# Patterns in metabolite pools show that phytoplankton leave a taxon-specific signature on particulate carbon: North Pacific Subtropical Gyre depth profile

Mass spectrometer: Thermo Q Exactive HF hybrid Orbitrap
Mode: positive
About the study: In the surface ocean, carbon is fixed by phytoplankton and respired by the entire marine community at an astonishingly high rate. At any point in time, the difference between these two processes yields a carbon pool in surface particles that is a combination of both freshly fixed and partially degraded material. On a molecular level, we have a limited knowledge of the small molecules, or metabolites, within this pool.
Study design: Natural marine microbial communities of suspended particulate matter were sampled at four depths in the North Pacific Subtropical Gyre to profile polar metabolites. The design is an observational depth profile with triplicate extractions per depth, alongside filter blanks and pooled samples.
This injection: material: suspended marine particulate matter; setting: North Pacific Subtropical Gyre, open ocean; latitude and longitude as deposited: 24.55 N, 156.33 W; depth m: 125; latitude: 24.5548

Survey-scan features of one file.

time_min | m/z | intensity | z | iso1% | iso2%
17.74 | 111.021 | 1.1e5 | - | - | -
17.74 | 110.522 | 5.6e4 | - | - | -
17.79 | 131.534 | 1.2e5 | - | - | -
17.79 | 181.015 | 4.3e4 | - | - | -
17.79 | 109.023 | 4.1e4 | - | - | -
17.80 | 114.559 | 6.1e4 | - | - | -
17.80 | 427.303 | 3.1e4 | - | - | -
17.88 | 387.199 | 5.6e4 | - | - | -
17.90 | 226.035 | 3.8e4 | - | - | -
17.90 | 471.330 | 3.0e4 | - | - | -
17.92 | 94.066 | 2.5e5 | 1 | 7 | -
17.92 | 249.111 | 4.5e4 | - | - | -
17.93 | 144.982 | 2.7e5 | 1 | 4 | 44
17.93 | 425.288 | 3.5e4 | - | - | -
17.93 | 561.325 | 3.0e4 | - | - | -
17.95 | 182.985 | 4.4e4 | - | - | -
17.98 | 173.082 | 4.7e4 | - | - | -
17.99 | 113.054 | 1.7e5 | - | - | -
18.00 | 126.103 | 3.5e5 | - | - | -
18.00 | 111.092 | 3.3e5 | - | - | -
18.00 | 112.087 | 3.1e5 | - | - | -
18.00 | 151.098 | 1.7e5 | - | - | -
18.00 | 128.082 | 1.4e5 | - | - | -
18.00 | 138.103 | 1.0e5 | - | - | -
18.00 | 124.076 | 7.6e4 | - | - | -
18.00 | 165.114 | 7.2e4 | - | - | -
